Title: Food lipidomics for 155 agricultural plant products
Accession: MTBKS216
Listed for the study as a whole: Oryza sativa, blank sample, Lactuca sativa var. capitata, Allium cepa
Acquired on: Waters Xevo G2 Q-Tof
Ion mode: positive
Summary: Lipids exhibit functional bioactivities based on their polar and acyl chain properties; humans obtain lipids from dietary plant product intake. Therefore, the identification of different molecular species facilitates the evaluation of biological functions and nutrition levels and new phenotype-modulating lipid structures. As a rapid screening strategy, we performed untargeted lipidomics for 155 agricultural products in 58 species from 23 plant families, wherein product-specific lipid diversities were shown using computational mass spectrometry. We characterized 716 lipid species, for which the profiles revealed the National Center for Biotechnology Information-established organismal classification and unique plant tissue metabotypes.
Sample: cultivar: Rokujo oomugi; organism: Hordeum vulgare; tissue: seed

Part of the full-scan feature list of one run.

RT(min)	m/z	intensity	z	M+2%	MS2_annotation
9.30	907.773	1.1e4	1	-
9.30	923.747	3.9e3	1	24
9.30	903.633	2.6e3	-	-
9.34	692.633	1.6e4	1	-
9.34	972.855	2.8e3	1	-
9.34	1018.905	2.8e3	-	-
9.37	928.832	2.3e5	1	25	TG 56:4, C59H106O6 [M+NH4]+
9.37	969.859	9.7e3	1	29
9.40	933.788	9.0e3	1	21
9.40	865.804	4.3e3	-	-
9.40	942.843	2.5e3	-	-
9.42	949.762	3.8e3	1	33
9.46	890.817	8.5e3	1	24
9.49	954.848	7.9e4	1	27	TG 58:5, C61H108O6 [M+NH4]+
9.49	995.877	6.1e3	1	20
9.49	959.804	4.2e3	1	19
9.49	228.197	2.1e3	-	-
9.53	680.634	2.2e4	1	-
9.53	383.367	4.9e3	1	-
9.55	392.288	2.7e3	-	-
9.57	916.833	9.6e3	1	21
9.58	706.653	2.6e3	1	-
9.59	852.804	7.4e3	1	24
9.60	899.757	2.1e3	-	-
9.62	883.773	4.9e3	1	-
9.63	878.817	8.3e4	1	19	TG 52:1, C55H104O6 [M+NH4]+
9.63	980.863	8.5e3	1	28
9.64	919.848	5.7e3	1	-
9.66	720.667	4.3e3	1	-
9.69	904.832	1.6e5	1	22	TG 54:2, C57H106O6 [M+NH4]+
9.69	909.782	6.7e3	1	18
9.69	925.764	3.0e3	1	26
9.72	945.859	9.2e3	1	22
9.72	397.382	7.4e3	1	-
9.72	942.847	6.1e3	1	-
9.72	969.850	3.7e3	-	-
9.72	970.871	2.4e3	-	-
9.72	904.705	2.2e3	-	-
9.74	694.648	4.2e4	1	13	C47H84NO2+
9.74	968.861	7.1e3	-	-
9.74	969.882	4.2e3	-	-
9.74	951.778	3.0e3	-	-
9.76	930.847	1.3e5	1	23	C59H112NO6+
9.78	971.872	7.2e3	1	-
9.78	935.797	6.0e3	1	-
9.78	395.369	3.1e3	-	-
9.78	1174.986	2.4e3	1	31
9.80	395.364	3.3e3	-	-
9.80	990.938	2.6e3	-	-
9.80	668.633	2.3e3	1	-
9.80	952.774	2.2e3	1	14
9.85	959.872	3.5e3	-	-
9.87	959.886	2.3e3	-	-
9.97	956.863	5.2e4	1	22	TG 58:4, C61H110O6 [M+NH4]+
9.97	982.879	3.4e4	1	25	TG 60:5, C63H112O6 [M+NH4]+
9.97	961.819	3.2e3	1	-
9.98	383.367	8.2e3	1	-
9.98	656.634	5.1e3	1	-
9.98	997.889	3.6e3	1	29
9.99	392.283	2.3e3	-	-
10.05	918.849	5.0e3	1	23
10.07	944.864	8.5e3	1	27
10.07	392.288	2.9e3	-	-
10.07	419.315	4.4e3	-	-
10.08	1150.993	7.7e3	1	36
10.08	970.879	5.6e3	1	25
10.09	279.161	2.2e3	-	-
10.14	906.848	2.6e4	1	19	TG 54:1, C57H108O6 [M+NH4]+
10.14	670.650	1.7e4	1	13
10.16	397.383	2.7e4	1	4
10.16	711.675	2.6e3	-	-
10.16	696.665	2.3e3	1	25
10.16	935.881	2.2e3	1	-
10.19	996.898	2.1e3	-	-
10.24	973.893	3.4e3	1	-
10.27	932.864	4.1e4	1	24	TG 56:2, C59H110O6 [M+NH4]+
10.27	937.818	3.0e3	1	19
10.27	963.835	2.7e3	1	26
10.28	958.881	3.7e4	1	26	TG 58:3, C61H112O6 [M+NH4]+
10.28	999.907	2.6e3	-	-
10.31	985.899	1.0e4	1	-
10.37	1126.994	6.2e3	1	30
10.41	228.196	2.4e3	-	-
10.41	946.886	2.2e3	1	-
10.41	149.024	2.2e3	-	-
10.44	1010.906	2.2e3	1	-
10.47	984.895	2.1e4	1	25	TG 60:4, C63H114O6 [M+NH4]+
10.48	121.123	2.9e3	-	-
10.48	1058.997	2.7e3	1	36
10.53	149.024	2.5e3	-	-
10.54	946.879	4.2e3	1	29
10.55	972.899	3.1e3	1	29
10.57	279.160	2.3e3	-	-
10.61	392.285	2.4e3	-	-
10.61	419.315	5.2e3	-	-
10.63	935.883	6.5e3	1	-
10.63	986.926	2.1e3	-	-
10.65	934.878	1.1e4	-	-	TG 56:1, C59H112O6 [M+NH4]+
10.74	392.290	2.4e3	-	-
10.78	960.894	2.3e4	1	21	TG 58:2, C61H114O6 [M+NH4]+
